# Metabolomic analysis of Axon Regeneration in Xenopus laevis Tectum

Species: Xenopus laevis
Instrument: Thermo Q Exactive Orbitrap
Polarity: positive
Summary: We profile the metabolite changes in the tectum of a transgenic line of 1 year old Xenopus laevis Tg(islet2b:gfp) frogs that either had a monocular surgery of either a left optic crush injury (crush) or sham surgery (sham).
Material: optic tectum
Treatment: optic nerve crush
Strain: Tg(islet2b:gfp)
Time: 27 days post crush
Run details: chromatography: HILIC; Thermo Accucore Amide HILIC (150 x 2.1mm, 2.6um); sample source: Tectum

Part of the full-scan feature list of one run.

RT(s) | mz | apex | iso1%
189 | 176.1431 | 1.3e5 | -
189 | 280.2994 | 1.3e5 | -
189 | 807.5165 | 1.3e5 | 86
189 | 912.5351 | 1.3e5 | -
189 | 702.4983 | 1.3e5 | -
189 | 416.2843 | 1.2e5 | -
189 | 240.2680 | 1.2e5 | -
189 | 746.5241 | 1.2e5 | -
189 | 255.1563 | 1.2e5 | -
189 | 454.2118 | 1.2e5 | -
189 | 701.3912 | 1.2e5 | -
189 | 792.5520 | 1.2e5 | -
189 | 761.3921 | 1.2e5 | -
189 | 120.0808 | 1.2e5 | -
189 | 254.2837 | 1.2e5 | -
189 | 165.1384 | 1.2e5 | -
189 | 374.2615 | 1.2e5 | -
189 | 274.1701 | 1.2e5 | -
189 | 131.1622 | 1.1e5 | -
189 | 200.2369 | 1.1e5 | -
189 | 599.3882 | 1.1e5 | -
189 | 214.2161 | 1.1e5 | -
189 | 328.3198 | 1.1e5 | -
189 | 653.3340 | 1.1e5 | -
189 | 615.3255 | 1.1e5 | -
189 | 916.5660 | 1.1e5 | -
189 | 283.1744 | 1.1e5 | -
189 | 570.4558 | 1.1e5 | -
189 | 568.3407 | 1.0e5 | -
189 | 669.4167 | 1.0e5 | -
189 | 550.6272 | 1.0e5 | -
189 | 334.2731 | 1.0e5 | -
189 | 565.2814 | 1.0e5 | -
189 | 713.4426 | 1.0e5 | -
189 | 136.1119 | 1.0e5 | -
189 | 785.5048 | 1.0e5 | 96
189 | 278.0667 | 1.0e5 | -
189 | 190.1586 | 1.0e5 | -
189 | 296.2424 | 9.9e4 | -
189 | 336.2734 | 9.9e4 | -
189 | 472.3619 | 9.7e4 | -
189 | 516.3880 | 9.7e4 | -
189 | 408.2440 | 9.6e4 | -
189 | 91.0536 | 9.5e4 | -
189 | 790.5503 | 9.5e4 | -
189 | 960.5916 | 9.2e4 | -
189 | 658.4721 | 9.2e4 | -
189 | 773.4425 | 9.2e4 | -
189 | 786.4744 | 8.9e4 | -
189 | 548.3626 | 8.9e4 | -
189 | 159.1125 | 8.8e4 | -
189 | 697.3597 | 8.7e4 | -
189 | 536.3637 | 8.7e4 | -
189 | 571.2996 | 8.7e4 | -
189 | 764.5203 | 8.1e4 | -
189 | 495.0893 | 8.0e4 | -
189 | 164.1431 | 7.9e4 | -
189 | 468.3883 | 7.8e4 | -
189 | 438.3776 | 7.6e4 | -
189 | 560.4143 | 7.6e4 | -
189 | 659.3508 | 7.4e4 | -
189 | 209.2008 | 7.4e4 | -
194 | 806.5670 | 5.2e5 | 44
194 | 279.0924 | 4.2e5 | -
194 | 782.5675 | 2.1e5 | -
194 | 780.5515 | 1.6e5 | 59
194 | 832.5821 | 1.3e5 | 39
194 | 808.5837 | 1.2e5 | 58
194 | 301.3284 | 1.1e5 | -
194 | 834.5981 | 7.0e4 | 38
195 | 83.0608 | 5.5e5 | -
196 | 104.1071 | 7.1e5 | -
202 | 102.0915 | 5.9e5 | 8
202 | 360.3611 | 4.3e5 | 20
202 | 79.9901 | 3.9e5 | -
202 | 167.1538 | 3.6e5 | 12
202 | 113.1073 | 3.4e5 | 6
202 | 282.3145 | 2.7e5 | -
202 | 146.1171 | 2.6e5 | 8
202 | 346.3091 | 1.7e5 | -
202 | 88.1124 | 1.7e5 | -
202 | 118.0862 | 1.2e5 | -
202 | 228.2678 | 1.2e5 | -
202 | 87.0920 | 1.2e5 | -
202 | 301.3283 | 1.1e5 | -
202 | 217.1039 | 9.8e4 | -
202 | 284.3245 | 8.8e4 | -
202 | 348.3248 | 8.1e4 | 34
202 | 340.3198 | 7.9e4 | -
203 | 342.3354 | 1.7e5 | 21
204 | 233.2004 | 1.8e5 | 19
204 | 263.0879 | 1.3e5 | 25
204 | 353.1439 | 1.2e5 | -
204 | 532.3824 | 1.1e5 | -
204 | 300.2006 | 1.0e5 | 11
204 | 273.1662 | 9.1e4 | -
204 | 576.4085 | 9.1e4 | -
204 | 195.1486 | 9.0e4 | -
204 | 312.2885 | 8.6e4 | -
204 | 316.3198 | 7.4e4 | -
204 | 272.2574 | 7.0e4 | -
205 | 100.1122 | 7.0e5 | 7
205 | 279.0923 | 3.0e5 | -
205 | 141.1382 | 2.8e5 | 8
205 | 758.5671 | 2.7e5 | 50
205 | 248.2211 | 2.6e5 | 11
205 | 746.6031 | 2.2e5 | 52
205 | 286.3367 | 2.1e5 | -
205 | 734.5674 | 2.0e5 | 56
205 | 137.0454 | 1.8e5 | -
205 | 314.3041 | 1.8e5 | -
205 | 285.2890 | 1.7e5 | 23
205 | 81.0451 | 1.5e5 | -
205 | 271.2734 | 1.4e5 | -
205 | 95.0606 | 1.2e5 | -
205 | 730.5355 | 1.1e5 | 47
205 | 783.5702 | 1.0e5 | -
205 | 320.2882 | 9.2e4 | -
205 | 786.5980 | 8.6e4 | 50
205 | 706.5358 | 8.3e4 | 30
205 | 118.1225 | 7.4e4 | -
210 | 146.1172 | 1.2e5 | -
210 | 282.3147 | 7.9e4 | -
216 | 102.0915 | 5.5e5 | 4
216 | 88.1124 | 1.2e5 | -
216 | 105.1105 | 1.2e5 | -
216 | 87.1001 | 9.5e4 | -
216 | 95.0606 | 9.0e4 | -
218 | 104.1071 | 5.9e5 | -
223 | 304.2989 | 5.3e5 | 22
223 | 329.3151 | 5.1e5 | 19
223 | 298.3095 | 4.3e5 | 20
223 | 146.1172 | 2.3e5 | 8
223 | 300.3251 | 2.2e5 | 21
223 | 167.1538 | 2.0e5 | 11
223 | 282.3147 | 1.5e5 | 18
223 | 137.0455 | 1.4e5 | -
223 | 125.1071 | 1.2e5 | 7
223 | 342.3356 | 1.1e5 | 24
223 | 118.0862 | 9.5e4 | -
223 | 263.0881 | 8.4e4 | 18
223 | 195.1487 | 8.2e4 | 11
223 | 233.2006 | 8.0e4 | 14
223 | 217.1041 | 7.9e4 | -
223 | 305.1561 | 7.0e4 | -
224 | 100.1122 | 4.8e5 | -
229 | 102.0915 | 6.0e5 | 5
229 | 79.9901 | 2.6e5 | -
229 | 141.1382 | 2.2e5 | 8
229 | 360.3611 | 1.8e5 | -
229 | 146.1172 | 1.7e5 | -
229 | 105.1105 | 1.4e5 | -
229 | 282.3146 | 1.4e5 | 19
229 | 522.3537 | 1.4e5 | 34
229 | 88.1124 | 1.3e5 | -
229 | 496.3379 | 1.3e5 | 26
229 | 95.0606 | 1.3e5 | -
229 | 87.0920 | 1.1e5 | -
229 | 342.3355 | 1.1e5 | 24
229 | 87.1001 | 9.2e4 | -
229 | 81.0451 | 8.5e4 | -
229 | 263.0880 | 8.3e4 | 23
229 | 97.0762 | 7.4e4 | -
229 | 118.0862 | 7.3e4 | -
229 | 494.3224 | 7.0e4 | 31
230 | 167.1538 | 1.8e5 | -
237 | 113.1073 | 3.8e5 | -
237 | 118.1225 | 2.5e5 | -
237 | 158.1535 | 9.8e4 | 10
237 | 146.1171 | 8.4e4 | -
241 | 74.0969 | 5.1e5 | -
243 | 118.1225 | 2.4e5 | -
247 | 74.0969 | 6.8e5 | -
247 | 113.1073 | 6.6e5 | 7
247 | 202.1795 | 5.8e5 | 11
247 | 118.1226 | 5.3e5 | 6
247 | 102.1279 | 5.0e5 | -
247 | 332.3300 | 4.0e5 | 24
247 | 304.2988 | 3.1e5 | 21
247 | 298.3095 | 2.3e5 | 19
247 | 256.2990 | 2.3e5 | -
247 | 111.0917 | 1.7e5 | -
247 | 300.3251 | 1.0e5 | 20
247 | 146.1172 | 9.9e4 | -
247 | 282.3147 | 8.4e4 | 20
247 | 246.2056 | 8.3e4 | 14
253 | 153.0897 | 4.7e5 | 4
253 | 117.1134 | 9.2e4 | -
253 | 282.3146 | 8.0e4 | 18
253 | 337.1451 | 7.7e4 | -
253 | 146.1172 | 7.1e4 | 10
259 | 232.1148 | 1.0e5 | 9
261 | 210.1329 | 6.4e5 | 9
261 | 104.1071 | 5.4e5 | 6
261 | 153.0897 | 3.6e5 | -
261 | 74.0969 | 2.7e5 | -
261 | 83.0607 | 1.3e5 | -
261 | 155.0867 | 1.2e5 | -
261 | 117.1134 | 8.0e4 | 5
261 | 154.0849 | 7.8e4 | -
